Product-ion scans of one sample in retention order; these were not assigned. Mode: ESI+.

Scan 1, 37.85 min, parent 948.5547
#Product m/z	Relative intensity [%]
164.9297	5
509.2027	24
510.2057	38
511.2106	26
531.1862	7
532.1881	10
533.1918	6
860.4233	15
861.4305	100
862.4301	15

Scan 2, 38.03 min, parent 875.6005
#Product m/z	Relative intensity [%]
548.1688	12
582.3341	8
689.7296	6
690.5670	63
770.5776	6
788.2632	17
816.7839	11
817.6096	50
845.2816	5
857.5435	100

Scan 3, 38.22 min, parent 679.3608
#Product m/z	Relative intensity [%]
253.1059	26
491.5607	27
581.3512	38
590.6871	33
619.2923	48
627.6370	26
637.5349	28
661.2300	100
662.6541	42
670.8990	27

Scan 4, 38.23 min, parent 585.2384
#Product m/z	Relative intensity [%]
211.1100	25
339.9392	17
567.0439	5
568.1311	100
568.7422	2

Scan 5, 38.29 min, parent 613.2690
#Product m/z	Relative intensity [%]
240.1874	72
357.0697	77
358.0473	17
455.6519	51
544.2266	24
550.9310	28
553.4974	68
557.4943	57
569.5278	36
595.3238	100

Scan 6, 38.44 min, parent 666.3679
#Product m/z	Relative intensity [%]
215.1424	3
223.0516	4
271.2053	7
279.1139	9
335.1758	9
433.1532	7
453.1214	8
509.1840	42
565.2454	12
621.3089	100

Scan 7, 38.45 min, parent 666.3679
#Product m/z	Relative intensity [%]
145.0938	2
255.0051	2
342.3426	3
491.7324	4
563.2104	4
567.5982	4
610.4329	4
621.2735	100
622.5371	4
648.3967	3

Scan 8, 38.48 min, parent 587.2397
#Product m/z	Relative intensity [%]
211.1292	17
212.1266	7
213.1529	5
340.0108	6
341.0268	5
341.9980	11
523.5535	1
568.0563	3
569.2961	36
570.1801	100

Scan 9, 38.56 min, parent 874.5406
#Product m/z	Relative intensity [%]
120.9657	11
184.0730	50
207.9972	65
269.2888	7
301.7834	8
346.6978	7
585.4357	7
671.4912	14
689.5072	100
699.1444	7

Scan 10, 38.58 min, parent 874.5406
#Product m/z	Relative intensity [%]
667.8181	5
671.4297	5
689.5033	100
733.5760	7
734.8564	6
776.4215	6
787.4868	33
815.8209	7
816.9742	9
856.4761	76

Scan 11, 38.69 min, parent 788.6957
#Product m/z	Relative intensity [%]
183.9888	18
397.3972	4
435.4044	100
603.6281	8
647.5669	45
690.5132	6
712.6930	8
730.5994	7
745.4916	6
770.6917	13

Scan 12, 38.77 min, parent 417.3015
#Product m/z	Relative intensity [%]
170.0185	12
204.0835	1
206.0237	24
214.2418	3
278.2235	6
334.2151	49
399.2203	3
400.2813	100
401.3704	2
417.3060	27

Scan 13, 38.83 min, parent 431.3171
#Product m/z	Relative intensity [%]
170.0214	9
206.0010	22
208.8948	5
210.8789	2
228.2151	2
292.3187	4
318.8698	22
320.8910	46
348.2432	52
414.2897	100

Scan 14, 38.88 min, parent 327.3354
#Product m/z	Relative intensity [%]
98.9840	100
109.1018	7
119.0518	5
153.0695	16
167.9361	7
174.9916	20
215.0690	9
229.1011	9
233.0363	34
251.0461	15

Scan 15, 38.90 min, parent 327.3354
#Product m/z	Relative intensity [%]
175.0102	4
183.1773	2
250.9140	100
253.1684	6
265.0954	4
267.2173	8
268.1601	2
281.3018	15
292.2903	2
309.2747	12

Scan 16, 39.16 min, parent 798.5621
#Product m/z	Relative intensity [%]
95.0855	2
104.1066	4
124.9992	5
146.9814	22
184.0728	100
253.7428	2
339.3495	2
575.4974	3
615.4935	60
631.3944	2

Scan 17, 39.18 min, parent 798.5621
#Product m/z	Relative intensity [%]
184.0635	3
184.9751	3
514.8708	2
615.6161	7
711.8961	4
739.5647	100
740.3550	4
755.5033	5
780.5894	15
798.5707	27

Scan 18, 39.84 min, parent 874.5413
#Product m/z	Relative intensity [%]
120.9660	16
184.0730	44
207.9975	75
255.2296	23
264.2684	19
265.2711	14
283.2628	24
311.2943	12
671.4991	18
689.5092	100

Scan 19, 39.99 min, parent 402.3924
#Product m/z	Relative intensity [%]
109.1021	16
118.0416	48
213.8342	11
276.2004	12
283.2623	100
308.9113	12
366.3245	16
384.3320	47

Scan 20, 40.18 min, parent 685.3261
#Product m/z	Relative intensity [%]
283.2241	26
351.0771	39
354.8624	23
411.3537	39
429.3094	75
430.2040	100
542.4418	47
625.6610	26
662.3958	46
667.0577	70

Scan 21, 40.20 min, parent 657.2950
#Product m/z	Relative intensity [%]
204.1846	40
253.2210	9
274.1177	40
292.1113	100
366.1684	25
377.1930	10
454.1028	8
559.6435	8
582.0607	11
639.8981	17

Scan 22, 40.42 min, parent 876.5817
#Product m/z	Relative intensity [%]
164.9156	4
184.0720	8
207.9977	6
247.9753	4
312.0885	3
461.2027	11
509.2054	11
600.2022	4
691.5293	7
789.4415	100

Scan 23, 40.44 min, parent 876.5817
#Product m/z	Relative intensity [%]
549.2527	3
691.6504	7
721.7520	3
778.5393	3
789.4808	100
790.3879	3
817.7118	3
823.8265	2
858.4713	9
876.5720	13

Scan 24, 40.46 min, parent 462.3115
#Product m/z	Relative intensity [%]
124.9667	2
178.9577	6
207.0018	11
219.9942	30
236.2368	7
254.1959	37
256.1927	100
257.1789	2
444.2736	45
445.1964	7

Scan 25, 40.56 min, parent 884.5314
#Product m/z	Relative intensity [%]
623.5057	2
624.5333	5
697.6190	13
698.5297	15
699.4945	100
700.2677	2
786.5808	3
797.6117	15
799.2102	2
866.4751	4

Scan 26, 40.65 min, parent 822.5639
#Product m/z	Relative intensity [%]
183.9644	22
496.3845	5
604.2635	2
637.3728	4
681.5710	9
699.5369	2
700.5948	2
763.5312	7
779.4873	9
804.5807	100

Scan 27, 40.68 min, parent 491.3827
#Product m/z	Relative intensity [%]
282.2395	8
377.4138	6
403.4514	14
431.3392	13
433.2727	18
446.3197	72
463.4243	8
473.3362	100
474.4165	22
491.3773	73

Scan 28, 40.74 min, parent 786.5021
#Product m/z	Relative intensity [%]
184.0265	6
350.1696	6
520.2365	8
568.3669	14
645.5829	17
663.5420	8
725.5167	8
727.5333	5
743.4740	11
768.5004	100

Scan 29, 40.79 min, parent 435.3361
#Product m/z	Relative intensity [%]
171.1553	11
276.0833	13
277.1323	11
290.1390	11
291.1334	16
320.8873	33
322.8693	100
324.9072	28
417.4416	19
418.3943	10

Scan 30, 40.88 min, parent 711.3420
#Product m/z	Relative intensity [%]
264.2537	16
327.2651	8
530.5316	20
534.0250	10
572.4222	9
590.7139	16
612.6094	12
613.4985	14
692.4736	12
694.1556	100

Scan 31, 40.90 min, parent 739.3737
#Product m/z	Relative intensity [%]
183.9674	13
364.2860	16
375.2250	100
597.4714	51
598.6381	37
639.6761	13
641.4769	26
695.5426	13
720.5031	24
721.5043	24

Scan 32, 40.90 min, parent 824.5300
#Product m/z	Relative intensity [%]
124.9994	2
135.0436	2
167.9792	2
184.0729	100
185.0767	2
294.3148	31
312.3244	2
389.2021	2
392.2915	47
641.5149	4

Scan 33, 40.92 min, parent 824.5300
#Product m/z	Relative intensity [%]
184.0283	12
392.2774	47
587.4496	8
588.4348	8
626.4148	11
683.6895	9
765.6396	10
781.4536	7
788.6542	9
806.5896	100

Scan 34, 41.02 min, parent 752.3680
#Product m/z	Relative intensity [%]
184.0744	100
359.1954	33
473.3820	73
610.5032	91
611.4668	36
653.6332	95
654.5525	45
715.6293	18
733.7921	52
734.5734	22

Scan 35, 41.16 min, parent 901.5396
#Product m/z	Relative intensity [%]
142.9476	7
286.9891	9
301.2151	8
341.3053	10
395.3155	20
485.2021	7
509.2062	14
510.2062	11
814.4446	100
815.4498	20

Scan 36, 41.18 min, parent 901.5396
#Product m/z	Relative intensity [%]
341.3007	3
641.5103	37
645.3779	3
717.4750	12
813.5436	7
814.4612	100
815.5000	36
816.3932	5
883.3757	10
884.6680	5

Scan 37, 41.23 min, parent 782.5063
#Product m/z	Relative intensity [%]
124.9997	1
146.9812	2
184.0729	44
203.1431	1
219.1738	100
260.1638	46
303.1694	21
346.1753	29
395.3190	1
641.5132	2

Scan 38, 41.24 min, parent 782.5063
#Product m/z	Relative intensity [%]
183.9382	4
219.0841	6
260.0634	33
303.2234	6
346.1599	37
564.3347	100
564.9702	3
641.5236	13
723.4204	10
764.6152	9

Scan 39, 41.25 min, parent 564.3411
#Product m/z	Relative intensity [%]
219.1737	100
260.1637	32
303.1691	1
346.1752	26

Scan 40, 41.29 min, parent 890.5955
#Product m/z	Relative intensity [%]
585.4456	6
647.4948	7
668.5211	10
705.6218	39
749.6305	11
803.5852	100
831.5607	8
846.3169	9
847.5588	7
872.5907	25

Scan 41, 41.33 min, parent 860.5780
#Product m/z	Relative intensity [%]
208.0432	7
652.7415	9
653.6072	9
675.5258	100
719.4440	13
762.5779	27
773.5482	38
801.4949	8
817.7239	13
842.6133	17

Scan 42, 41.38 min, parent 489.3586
#Product m/z	Relative intensity [%]
206.0181	4
208.0318	6
350.3290	34
351.3776	3
388.2914	8
406.2872	25
471.3482	62
472.3449	100
473.3210	12
489.3645	22

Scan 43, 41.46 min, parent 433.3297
#Product m/z	Relative intensity [%]
85.0937	19
127.0401	53
141.0582	62
148.9585	9
275.1028	100
289.0642	98
293.0505	22
307.1171	17
320.8772	24
322.9133	23

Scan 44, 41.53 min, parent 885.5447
#Product m/z	Relative intensity [%]
341.3158	8
342.2605	6
526.3551	3
625.6533	17
626.5517	100
701.6396	13
799.5997	11
826.4205	4
827.5704	4
868.4839	13

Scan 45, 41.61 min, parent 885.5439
#Product m/z	Relative intensity [%]
341.1959	12
625.4835	100
698.5363	5
700.5482	16
787.6531	4
797.4999	4
798.5192	23
827.4504	3
853.6129	4
867.6525	6

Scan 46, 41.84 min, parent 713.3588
#Product m/z	Relative intensity [%]
495.2770	28
589.6532	35
597.1954	30
614.7620	43
615.5685	100
650.3297	44
657.5350	48
670.5493	35
678.9045	29
694.7579	72

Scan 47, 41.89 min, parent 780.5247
#Product m/z	Relative intensity [%]
95.0848	3
121.1276	3
135.1157	3
184.0727	100
185.0735	3
224.8226	3
313.2714	5
339.2878	12
393.2980	5
639.4966	19

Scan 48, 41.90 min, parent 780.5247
#Product m/z	Relative intensity [%]
184.0316	5
420.2321	3
425.2635	3
639.5229	100
682.6575	3
719.4951	5
720.2462	3
721.5107	6
737.5135	11
762.4546	19

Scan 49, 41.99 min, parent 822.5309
#Product m/z	Relative intensity [%]
183.9639	29
586.2592	9
604.3284	19
681.6565	17
761.3832	11
763.5614	39
766.5588	11
779.6072	14
790.5564	8
804.6013	100

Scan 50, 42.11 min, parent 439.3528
#Product m/z	Relative intensity [%]
304.0317	7
324.8943	16
326.9402	32
341.2731	6
365.3124	8
379.1804	17
383.0405	11
394.1854	7
421.2826	100
422.2431	8

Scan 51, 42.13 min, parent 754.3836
#Product m/z	Relative intensity [%]
184.0913	43
390.1874	26
392.2642	27
393.3015	37
472.3216	26
655.5171	100
656.7914	64
694.4600	38
695.4106	36
735.7233	53

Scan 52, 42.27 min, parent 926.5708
#Product m/z	Relative intensity [%]
142.9474	5
283.0179	7
286.9888	4
509.2028	22
510.2083	3
511.2168	14
666.5136	12
737.5059	3
838.4498	3
839.4557	100

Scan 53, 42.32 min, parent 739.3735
#Product m/z	Relative intensity [%]
400.3008	63
491.7642	75
497.9362	50
517.4470	51
528.4180	70
579.8530	50
629.2709	50
641.4388	73
694.4948	100
720.5551	86

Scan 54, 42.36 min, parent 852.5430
#Product m/z	Relative intensity [%]
183.9924	76
341.3887	3
568.3600	2
649.6667	4
665.5839	3
667.5070	100
668.5388	3
747.5980	8
765.4572	23
834.6433	25

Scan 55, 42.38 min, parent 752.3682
#Product m/z	Relative intensity [%]
184.0497	33
497.3718	34
596.5864	18
611.7182	18
653.5957	100
654.6918	22
669.8888	17
692.7607	27
733.6467	63
735.2069	18

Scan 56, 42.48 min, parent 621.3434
#Product m/z	Relative intensity [%]
161.0958	28
173.0359	23
225.0672	79
229.0983	67
239.0827	83
281.1297	14
337.1923	25
415.1792	100
433.1530	12
621.3482	86

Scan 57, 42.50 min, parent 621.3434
#Product m/z	Relative intensity [%]
161.0139	4
225.0519	16
229.0985	9
239.0012	13
281.1731	4
337.1464	13
351.2504	5
415.1539	100
433.1224	5
565.3215	24

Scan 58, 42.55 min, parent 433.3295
#Product m/z	Relative intensity [%]
99.0972	16
126.9753	39
141.0102	47
148.9027	15
275.1012	98
289.0760	100
293.0981	15
307.2070	14
320.8681	71
322.8810	50

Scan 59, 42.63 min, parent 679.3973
#Product m/z	Relative intensity [%]
367.3504	78
457.4307	39
468.9774	33
581.3117	35
593.6642	52
621.4316	61
623.3516	37
660.4567	68
661.6112	100
662.9189	68

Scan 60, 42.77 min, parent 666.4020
#Product m/z	Relative intensity [%]
227.1997	14
271.2053	8
279.1140	11
281.2831	6
335.1756	11
433.1511	7
453.1199	10
509.1843	43
565.2451	10
621.3084	100

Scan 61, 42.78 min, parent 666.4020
#Product m/z	Relative intensity [%]
281.2563	5
309.2373	41
341.3250	6
400.1592	3
581.3132	4
606.4213	5
621.2742	100
622.0469	4
647.7546	3
657.5298	6

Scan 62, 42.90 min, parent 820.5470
#Product m/z	Relative intensity [%]
184.0042	100
459.3537	7
460.3175	8
481.2073	18
482.2488	13
496.4843	8
564.3690	3
679.6243	3
761.5193	15
802.5834	11

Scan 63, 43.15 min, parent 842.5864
#Product m/z	Relative intensity [%]
184.0499	13
339.2975	3
506.3954	5
524.4299	35
603.5869	2
622.5291	12
783.5034	11
806.7374	4
824.6151	100
825.4324	2

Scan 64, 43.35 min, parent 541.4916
#Product m/z	Relative intensity [%]
201.1322	15
467.1490	12
481.5261	14
496.2240	31
505.3678	9
507.9967	10
519.9127	11
523.3529	80
524.3363	100
524.9536	10

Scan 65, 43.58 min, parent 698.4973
#Product m/z	Relative intensity [%]
185.0163	28
522.1875	24
574.4645	31
585.6116	24
600.6192	30
610.8618	31
638.3731	31
639.5047	100
653.3951	28
680.4581	22

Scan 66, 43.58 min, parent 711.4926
#Product m/z	Relative intensity [%]
119.0852	9
250.2520	10
251.2553	9
262.2523	82
263.2556	100
264.2581	35
280.2631	8
281.2661	9
530.5175	6
532.5355	5

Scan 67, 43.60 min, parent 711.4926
#Product m/z	Relative intensity [%]
262.2956	42
263.2780	53
264.2993	24
518.6152	15
529.5997	46
530.6569	100
531.6314	52
547.7366	14
548.6552	51
549.6052	27

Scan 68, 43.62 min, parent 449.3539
#Product m/z	Relative intensity [%]
141.0683	100
142.1407	53
143.1470	20
289.1611	22
290.0865	65
291.1500	69
307.2243	19
308.2204	89
309.2252	83
431.4440	51

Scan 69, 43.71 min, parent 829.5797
#Product m/z	Relative intensity [%]
124.9998	4
184.0729	100
185.0767	12
219.1737	65
393.2984	6
401.7595	3
472.0433	3
530.0740	3
678.4175	3
688.4940	13

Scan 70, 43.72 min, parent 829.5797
#Product m/z	Relative intensity [%]
184.0168	38
219.0840	100
453.3598	41
623.5636	26
688.6147	43
731.5989	33
749.6049	67
770.4771	26
786.5771	69
811.7025	77

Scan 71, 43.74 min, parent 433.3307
#Product m/z	Relative intensity [%]
98.9840	100
149.0229	13
170.0959	15
208.0695	42
208.9526	24
210.9496	33
292.2995	10
320.9179	6
350.2413	84
416.2885	79

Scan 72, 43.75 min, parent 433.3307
#Product m/z	Relative intensity [%]
208.0891	10
226.1512	5
275.2096	7
289.2450	8
292.2698	6
320.9475	16
322.8448	19
350.2373	57
416.2694	100
417.4030	7

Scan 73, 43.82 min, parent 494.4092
#Product m/z	Relative intensity [%]
200.1087	7
268.1828	5
378.9894	9
422.1438	13
439.3036	100
476.4946	30

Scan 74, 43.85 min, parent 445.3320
#Product m/z	Relative intensity [%]
170.0916	21
204.0068	13
206.0628	37
306.3717	18
335.6725	5
362.2487	100
409.4467	8
427.2737	6
428.4077	48
429.2289	41

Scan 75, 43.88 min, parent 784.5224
#Product m/z	Relative intensity [%]
120.9373	3
124.9997	3
163.1118	4
184.0728	100
203.1427	7
219.1733	32
220.1766	12
260.1629	3
437.3406	4
686.4265	28

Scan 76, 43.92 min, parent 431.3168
#Product m/z	Relative intensity [%]
206.0199	28
226.1909	6
320.9382	7
343.1636	21
348.2510	48
378.2976	6
379.8542	9
413.4899	12
414.3278	100
415.2991	12

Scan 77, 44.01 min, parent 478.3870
#Product m/z	Relative intensity [%]
149.0228	73
169.0831	9
180.0385	9
231.0313	12
235.0801	30
236.0840	22
306.8336	9
379.2772	12
396.3423	9
460.3344	100

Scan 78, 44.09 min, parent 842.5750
#Product m/z	Relative intensity [%]
206.2485	9
483.2368	21
514.5280	11
524.4650	26
567.2608	10
622.4545	41
657.6479	20
662.4953	68
806.8065	31
824.5918	100

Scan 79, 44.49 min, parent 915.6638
#Product m/z	Relative intensity [%]
313.2349	17
361.0942	39
469.3398	100
498.0807	18
611.1553	59
655.5229	34
729.6758	16
730.4763	25
817.6360	27
897.6692	47

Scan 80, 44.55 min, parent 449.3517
#Product m/z	Relative intensity [%]
85.0462	22
141.0811	99
142.0475	77
143.1393	22
289.1258	48
290.1046	93
291.2212	100
307.2059	14
308.2423	43
309.1770	43

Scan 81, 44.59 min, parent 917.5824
#Product m/z	Relative intensity [%]
319.0744	41
363.2083	41
470.4460	28
613.2204	29
624.5199	23
649.4531	22
732.5807	42
776.6163	26
898.8287	61
899.8027	100

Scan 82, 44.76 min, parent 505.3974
#Product m/z	Relative intensity [%]
271.2909	6
281.0450	5
373.2658	7
445.4217	6
447.2603	5
460.3986	26
487.4117	100
488.2432	17
489.1466	4
505.3935	80

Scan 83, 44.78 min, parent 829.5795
#Product m/z	Relative intensity [%]
615.9137	9
625.4694	19
674.6302	29
811.5560	100

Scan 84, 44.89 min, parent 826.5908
#Product m/z	Relative intensity [%]
340.1970	19
481.7521	29
542.2742	18
553.5513	28
637.5328	29
728.5807	53
767.5767	75
780.5862	29
790.1730	19
808.4727	100

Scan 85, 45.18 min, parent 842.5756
#Product m/z	Relative intensity [%]
500.0486	20
510.2963	23
558.1927	30
818.6814	7
824.4777	100
825.9269	9

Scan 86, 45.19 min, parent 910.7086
#Product m/z	Relative intensity [%]
547.2128	9
629.3348	10
649.5573	13
650.6237	16
651.4843	40
725.5916	15
726.5764	100
813.9017	9
825.1830	13
893.6073	32

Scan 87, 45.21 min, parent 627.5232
#Product m/z	Relative intensity [%]
203.1102	2
204.1711	3
265.2665	2
269.2929	5
270.2242	7
271.2107	3
339.2824	48
340.2603	100
341.2567	75
344.2482	2

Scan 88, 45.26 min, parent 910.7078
#Product m/z	Relative intensity [%]
283.1140	14
284.0714	6
647.5338	5
648.6743	25
649.5677	28
650.5977	58
725.6742	100
726.6940	5
880.1637	4
892.5830	13

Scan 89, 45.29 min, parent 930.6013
#Product m/z	Relative intensity [%]
287.0001	50
287.9912	8
625.4908	100
647.3121	4
648.3009	5
665.7402	5
666.6249	10
745.5887	4
843.4836	10
912.8459	4

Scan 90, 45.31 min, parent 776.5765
#Product m/z	Relative intensity [%]
184.0002	61
436.3640	4
522.3881	6
635.5834	10
641.4644	4
648.6649	3
679.1057	6
741.5074	5
744.3882	4
758.5917	100

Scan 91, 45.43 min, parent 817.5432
#Product m/z	Relative intensity [%]
203.1337	4
219.0490	61
526.2927	14
576.1954	28
582.2435	3
600.5439	9
632.2350	47
687.6473	5
688.4871	43
744.3939	100

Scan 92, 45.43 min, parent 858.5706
#Product m/z	Relative intensity [%]
120.9658	15
184.0729	94
207.9975	100
210.0018	9
231.8149	9
636.6370	7
651.5263	12
673.5134	55
683.0789	8
775.3030	9

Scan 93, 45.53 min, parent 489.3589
#Product m/z	Relative intensity [%]
206.0214	4
208.0190	8
350.3235	38
351.3767	4
388.3249	8
406.2652	20
436.4692	2
471.4032	65
472.3597	100
473.3793	16

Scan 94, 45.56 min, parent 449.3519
#Product m/z	Relative intensity [%]
85.1190	13
141.0510	62
142.0398	50
143.1187	10
289.0821	44
290.1261	100
291.1252	89
308.2421	13
309.2290	14
431.4512	21

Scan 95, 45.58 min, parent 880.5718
#Product m/z	Relative intensity [%]
183.9781	100
185.0043	27
186.0283	9
454.3544	1
551.7426	3
568.5391	4
570.2825	3
695.5728	12
697.6147	2
784.5990	1

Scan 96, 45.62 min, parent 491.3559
#Product m/z	Relative intensity [%]
181.0214	8
184.1079	7
210.0590	11
351.1771	6
390.2679	7
408.3790	26
419.4889	15
473.3969	34
474.3336	100
475.9416	9

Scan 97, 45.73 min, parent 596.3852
#Product m/z	Relative intensity [%]
122.0269	1
383.1398	10
439.2025	100
495.2646	62
551.3278	13

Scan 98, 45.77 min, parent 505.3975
#Product m/z	Relative intensity [%]
134.9976	12
171.1411	9
363.3326	9
375.3154	15
422.2545	18
445.2815	11
447.3899	14
460.3195	35
487.4221	100
488.5581	26

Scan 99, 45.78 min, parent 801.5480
#Product m/z	Relative intensity [%]
219.1657	48
327.8530	8
381.1538	19
474.2410	39
491.1729	50
703.6512	100
727.7228	19
783.3759	84

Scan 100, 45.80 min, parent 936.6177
#Product m/z	Relative intensity [%]
590.6107	10
596.6244	9
623.7014	13
702.2748	10
750.5198	18
822.4766	12
878.5681	100
889.0989	12
918.4219	25
926.1571	32

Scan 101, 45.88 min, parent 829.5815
#Product m/z	Relative intensity [%]
124.9994	3
146.9811	3
178.9715	14
184.0730	100
185.0769	13
219.1738	48
624.0974	3
646.4866	3
651.5200	5
673.5131	6

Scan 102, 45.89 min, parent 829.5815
#Product m/z	Relative intensity [%]
184.2037	42
388.3084	21
393.2188	50
673.6342	53
731.9800	65
769.5946	76
785.5535	37
786.5157	23
798.6538	21
810.5745	100

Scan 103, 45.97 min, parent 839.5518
#Product m/z	Relative intensity [%]
450.4537	39
582.3116	63
601.4489	28
751.4525	69
760.5160	25
763.6185	71
780.7023	56
783.4729	66
821.6189	100

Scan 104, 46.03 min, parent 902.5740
#Product m/z	Relative intensity [%]
283.3187	12
599.4742	10
643.5802	10
696.6907	7
719.5227	20
804.8179	12
815.4781	22
823.1844	17
842.5629	10
843.6281	100

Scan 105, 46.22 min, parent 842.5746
#Product m/z	Relative intensity [%]
496.5153	7
510.0142	7
538.0928	4
623.5238	5
624.3724	8
648.5732	5
722.5350	8
783.6047	100
824.7108	6
825.5264	10

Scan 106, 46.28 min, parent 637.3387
#Product m/z	Relative intensity [%]
311.1905	5
353.2957	5
367.2487	9
368.2116	5
375.1294	28
431.1290	100
432.1128	25
579.5699	16
581.3062	69
619.4897	7

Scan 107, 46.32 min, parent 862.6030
#Product m/z	Relative intensity [%]
655.4437	32
676.9032	33
677.6833	100
679.6089	25
722.4036	18
764.6615	86
771.4047	20
775.6307	90
803.4677	73
844.5344	19

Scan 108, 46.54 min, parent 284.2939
#Product m/z	Relative intensity [%]
97.1139	9
164.1722	7
166.1615	6
171.1984	9
186.1009	6
192.2343	7
248.1835	82
249.3005	42
266.2381	100
267.2387	31

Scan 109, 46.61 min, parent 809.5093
#Product m/z	Relative intensity [%]
487.3668	18
589.3354	10
622.6595	13
624.6096	14
672.6785	11
711.5836	100
750.5217	9
766.5420	45
791.5078	27
799.9696	11

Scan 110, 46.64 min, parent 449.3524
#Product m/z	Relative intensity [%]
85.0441	12
99.0772	11
141.0229	58
142.0459	43
143.1177	12
289.1530	35
290.1219	76
291.1073	100
309.1678	17
431.4117	31

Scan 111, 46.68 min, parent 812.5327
#Product m/z	Relative intensity [%]
526.3499	94
605.6550	20
627.7208	14
645.7449	12
671.5679	100
689.6647	37
714.6033	77
753.5608	16
769.6150	91
794.5292	71

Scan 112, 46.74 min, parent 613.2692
#Product m/z	Relative intensity [%]
253.1504	32
297.3538	39
327.3516	63
358.0899	18
497.1697	17
526.2432	29
557.2548	33
595.4689	100
596.2187	69
606.1115	19

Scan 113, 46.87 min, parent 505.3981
#Product m/z	Relative intensity [%]
252.2447	12
308.2747	19
359.2954	17
386.3146	12
407.7933	24
445.4566	16
458.6777	12
460.4026	57
487.4697	100
488.4589	22

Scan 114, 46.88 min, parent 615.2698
#Product m/z	Relative intensity [%]
239.0961	22
241.2601	6
339.9579	5
341.0703	4
341.9857	12
558.5459	1
570.2219	9
595.6691	1
597.2436	10
598.1993	100

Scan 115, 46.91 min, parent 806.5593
#Product m/z	Relative intensity [%]
184.0125	100
185.0432	25
186.0590	12
208.0510	4
588.3522	11
665.5244	41
708.5325	4
719.6311	5
763.6779	6
788.6838	24

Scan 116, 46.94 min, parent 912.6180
#Product m/z	Relative intensity [%]
577.6365	17
652.6272	20
726.6279	14
727.6830	100
729.5096	23
730.7153	7
814.5575	7
825.6477	16
853.6261	56
854.7338	15

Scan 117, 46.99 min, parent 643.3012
#Product m/z	Relative intensity [%]
392.0893	36
414.3802	20
427.1617	47
513.4988	39
584.3672	83
607.5138	40
609.2581	37
611.4370	100

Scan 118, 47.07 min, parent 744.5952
#Product m/z	Relative intensity [%]
146.9804	23
151.1821	13
184.0728	60
264.2671	25
370.7539	13
539.0765	45
549.2820	16
561.5044	100
685.4955	38
695.3090	14

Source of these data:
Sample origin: Mus musculus
Mass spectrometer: LTQ Orbitrap Velos
Run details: time: 2 days; treatment: mock (PBS); material: brain cortex; strain: C57BL/6J; method: LC-MS/MS lipidomics, positive mode, C18 150 mm; extract: MPLEx chloroform/methanol, lipid phase
Study: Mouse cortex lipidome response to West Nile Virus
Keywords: omics, lipidomics, WNV
